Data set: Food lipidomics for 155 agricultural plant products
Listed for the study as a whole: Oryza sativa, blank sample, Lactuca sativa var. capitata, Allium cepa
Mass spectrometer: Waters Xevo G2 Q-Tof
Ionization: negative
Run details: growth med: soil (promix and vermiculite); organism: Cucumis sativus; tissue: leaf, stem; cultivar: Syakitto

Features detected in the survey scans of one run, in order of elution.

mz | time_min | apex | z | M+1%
865.576 | 2.91 | 6.8e2 | - | -
910.580 | 2.91 | 5.8e2 | - | -
776.506 | 2.91 | 2.0e2 | - | -
136.057 | 2.92 | 2.1e2 | - | -
823.536 | 2.93 | 4.8e2 | 1 | 31
859.538 | 2.93 | 3.7e2 | - | -
142.883 | 2.93 | 3.2e2 | - | -
883.542 | 2.93 | 3.1e2 | - | -
954.507 | 2.94 | 3.4e2 | - | -
936.577 | 2.94 | 3.3e2 | - | -
838.512 | 2.94 | 3.5e2 | - | -
605.409 | 2.95 | 4.2e2 | - | -
882.555 | 2.95 | 3.9e2 | - | -
774.488 | 2.95 | 3.5e2 | - | -
905.453 | 2.95 | 3.0e2 | - | -
906.443 | 2.95 | 2.5e2 | - | -
790.521 | 2.96 | 5.9e2 | - | -
775.475 | 2.96 | 3.5e2 | - | -
950.504 | 2.97 | 6.1e2 | 1 | 31
527.288 | 2.97 | 4.8e2 | - | -
291.199 | 2.97 | 3.9e2 | - | -
839.526 | 2.97 | 3.2e2 | - | -
691.442 | 2.97 | 3.1e2 | - | -
834.508 | 2.98 | 6.6e2 | - | -
890.529 | 2.98 | 6.4e2 | 1 | 51
136.049 | 2.98 | 3.6e2 | - | -
845.500 | 2.98 | 3.3e2 | - | -
808.518 | 2.98 | 2.2e2 | - | -
827.503 | 2.98 | 7.8e2 | 1 | 32
513.304 | 2.98 | 6.1e2 | - | -
694.458 | 3.00 | 3.0e2 | - | -
874.529 | 3.00 | 3.0e2 | - | -
947.475 | 3.00 | 2.8e2 | - | -
831.508 | 3.00 | 2.5e2 | - | -
924.450 | 3.00 | 2.4e2 | - | -
243.896 | 3.00 | 2.1e2 | - | -
832.548 | 3.01 | 3.7e2 | - | -
631.428 | 3.01 | 2.7e2 | - | -
159.979 | 3.01 | 2.6e2 | - | -
824.515 | 3.01 | 2.0e2 | - | -
875.546 | 3.01 | 1.9e2 | - | -
691.425 | 3.02 | 5.1e2 | - | -
261.894 | 3.03 | 2.7e2 | - | -
672.478 | 3.03 | 2.2e2 | - | -
193.818 | 3.04 | 2.8e2 | - | -
320.722 | 3.04 | 2.3e2 | - | -
944.575 | 3.05 | 5.9e2 | - | -
144.881 | 3.05 | 3.2e2 | - | -
219.849 | 3.06 | 4.8e2 | - | -
691.437 | 3.06 | 5.2e2 | - | -
1043.554 | 3.06 | 2.6e2 | - | -
827.518 | 3.06 | 2.4e2 | - | -
959.625 | 3.06 | 2.0e2 | - | -
842.561 | 3.07 | 5.5e2 | - | -
221.844 | 3.07 | 3.8e2 | - | -
936.583 | 3.07 | 2.6e2 | - | -
106.043 | 3.07 | 2.1e2 | - | -
693.444 | 3.07 | 4.5e2 | - | -
820.531 | 3.07 | 4.2e2 | - | -
930.603 | 3.07 | 4.2e2 | - | -
833.538 | 3.07 | 3.5e2 | 1 | 82
927.579 | 3.07 | 2.8e2 | - | -
695.470 | 3.07 | 2.6e2 | - | -
856.546 | 3.08 | 6.8e2 | - | -
991.581 | 3.08 | 4.8e2 | - | -
912.593 | 3.08 | 3.3e2 | - | -
159.979 | 3.08 | 3.0e2 | - | -
794.494 | 3.08 | 2.8e2 | - | -
645.411 | 3.08 | 2.0e2 | - | -
824.484 | 3.08 | 5.9e2 | - | -
605.414 | 3.08 | 5.6e2 | - | -
821.529 | 3.08 | 4.3e2 | - | -
981.547 | 3.08 | 3.0e2 | - | -
144.923 | 3.08 | 2.9e2 | - | -
944.594 | 3.08 | 2.9e2 | - | -
101.935 | 3.08 | 2.1e2 | - | -
670.455 | 3.09 | 3.6e2 | - | -
255.823 | 3.09 | 2.7e2 | - | -
134.038 | 3.09 | 2.4e2 | - | -
824.557 | 3.10 | 3.9e2 | - | -
137.011 | 3.10 | 2.6e2 | - | -
793.502 | 3.10 | 5.9e2 | - | -
983.560 | 3.10 | 2.1e2 | - | -
839.467 | 3.11 | 4.7e2 | - | -
956.515 | 3.11 | 3.1e2 | 1 | 85
142.886 | 3.11 | 2.4e2 | - | -
844.569 | 3.11 | 2.2e2 | - | -
693.455 | 3.11 | 5.6e2 | - | -
691.423 | 3.11 | 3.1e2 | - | -
813.472 | 3.11 | 2.2e2 | - | -
817.554 | 3.12 | 2.4e2 | - | -
637.427 | 3.13 | 5.6e2 | - | -
992.589 | 3.13 | 3.4e2 | - | -
885.578 | 3.13 | 2.1e2 | - | -
825.484 | 3.14 | 4.7e2 | - | -
840.538 | 3.14 | 3.5e2 | - | -
927.580 | 3.14 | 3.4e2 | - | -
849.517 | 3.14 | 3.2e2 | - | -
853.528 | 3.14 | 3.0e2 | - | -
857.534 | 3.14 | 2.3e2 | - | -
827.481 | 3.15 | 3.3e2 | - | -
736.251 | 3.15 | 2.0e2 | - | -
694.459 | 3.16 | 3.0e2 | - | -
737.499 | 3.16 | 2.6e2 | - | -
833.539 | 3.17 | 2.4e2 | - | -
123.059 | 3.17 | 2.3e2 | - | -
912.575 | 3.18 | 3.6e2 | - | -
972.617 | 3.18 | 3.5e2 | 1 | 57
197.812 | 3.19 | 7.4e2 | - | -
906.477 | 3.19 | 4.2e2 | - | -
199.809 | 3.19 | 3.3e2 | - | -
134.038 | 3.20 | 4.0e2 | - | -
842.593 | 3.21 | 7.1e2 | - | -
906.610 | 3.21 | 6.4e2 | 1 | 46
697.452 | 3.21 | 5.1e2 | - | -
888.596 | 3.21 | 3.3e2 | - | -
884.570 | 3.22 | 6.5e2 | - | -
299.205 | 3.22 | 3.5e2 | - | -
322.716 | 3.22 | 2.1e2 | - | -
978.415 | 3.22 | 2.1e2 | - | -
800.468 | 3.24 | 3.5e2 | - | -
943.513 | 3.28 | 4.2e2 | - | -
636.418 | 3.29 | 6.3e2 | - | -
197.808 | 3.32 | 5.6e2 | - | -
101.935 | 3.32 | 2.9e2 | - | -
831.501 | 3.32 | 2.4e2 | - | -
695.463 | 3.33 | 4.5e2 | - | -
876.592 | 3.33 | 2.2e2 | - | -
794.496 | 3.35 | 4.4e2 | - | -
939.570 | 3.35 | 4.0e2 | - | -
670.450 | 3.36 | 3.4e2 | - | -
825.551 | 3.36 | 3.0e2 | - | -
144.883 | 3.36 | 2.5e2 | - | -
123.057 | 3.36 | 2.4e2 | - | -
106.042 | 3.36 | 2.1e2 | - | -
638.431 | 3.37 | 5.7e2 | - | -
693.449 | 3.37 | 5.3e2 | - | -
1143.630 | 3.37 | 4.8e2 | - | -
715.452 | 3.37 | 4.1e2 | - | -
1197.876 | 3.37 | 2.3e2 | - | -
907.485 | 3.38 | 2.3e2 | - | -
979.574 | 3.40 | 5.4e2 | - | -
958.540 | 3.40 | 3.8e2 | - | -
788.517 | 3.40 | 3.6e2 | - | -
980.559 | 3.40 | 3.0e2 | - | -
970.576 | 3.40 | 2.6e2 | - | -
936.618 | 3.41 | 2.8e2 | - | -
942.459 | 3.41 | 2.8e2 | - | -
691.435 | 3.43 | 5.4e2 | - | -
886.585 | 3.43 | 4.7e2 | - | -
789.478 | 3.44 | 7.8e2 | 1 | 67
195.810 | 3.44 | 4.6e2 | - | -
742.476 | 3.44 | 2.7e2 | - | -
806.493 | 3.46 | 5.6e2 | - | -
635.458 | 3.46 | 5.5e2 | - | -
972.547 | 3.46 | 5.1e2 | - | -
748.509 | 3.46 | 3.0e2 | - | -
671.469 | 3.46 | 7.8e2 | - | -
669.450 | 3.46 | 6.9e2 | - | -
947.541 | 3.46 | 6.5e2 | - | -
197.811 | 3.46 | 5.0e2 | - | -
255.822 | 3.46 | 2.4e2 | - | -
904.596 | 3.47 | 6.4e2 | - | -
693.453 | 3.47 | 4.3e2 | 1 | 55
980.572 | 3.47 | 2.8e2 | - | -
180.841 | 3.48 | 7.8e2 | - | -
809.507 | 3.48 | 4.0e2 | - | -
173.117 | 3.48 | 1.9e2 | - | -
796.507 | 3.49 | 3.8e2 | - | -
1524.974 | 3.51 | 2.3e2 | - | -
971.578 | 3.57 | 6.0e2 | - | -
973.555 | 3.57 | 4.2e2 | - | -
837.550 | 3.60 | 5.6e2 | - | -
1514.020 | 3.64 | 7.3e2 | - | -
1485.988 | 3.64 | 3.4e2 | - | -
142.879 | 3.64 | 2.6e2 | - | -
148.052 | 3.64 | 2.0e2 | - | -
694.484 | 3.66 | 5.7e2 | - | -
757.486 | 3.68 | 6.2e2 | - | -
671.464 | 3.68 | 3.2e2 | - | -
800.541 | 3.71 | 4.2e2 | - | -
144.884 | 3.71 | 2.1e2 | - | -
812.503 | 3.81 | 6.1e2 | - | -
158.975 | 3.81 | 5.5e2 | - | -
813.525 | 3.90 | 7.3e2 | - | -
137.009 | 3.90 | 2.1e2 | - | -
1559.095 | 3.94 | 3.7e2 | - | -
804.557 | 3.98 | 3.3e2 | - | -
700.483 | 4.04 | 2.4e2 | - | -
777.541 | 4.11 | 7.3e2 | - | -
759.516 | 4.11 | 5.9e2 | - | -
669.455 | 4.11 | 4.0e2 | - | -
1583.113 | 4.11 | 2.8e2 | - | -
785.411 | 4.13 | 3.0e2 | - | -
917.555 | 4.13 | 2.5e2 | - | -
1442.057 | 4.13 | 2.0e2 | - | -
967.509 | 4.14 | 7.0e2 | - | -
792.513 | 4.14 | 3.5e2 | - | -
142.880 | 4.14 | 3.3e2 | - | -
794.526 | 4.14 | 2.4e2 | - | -
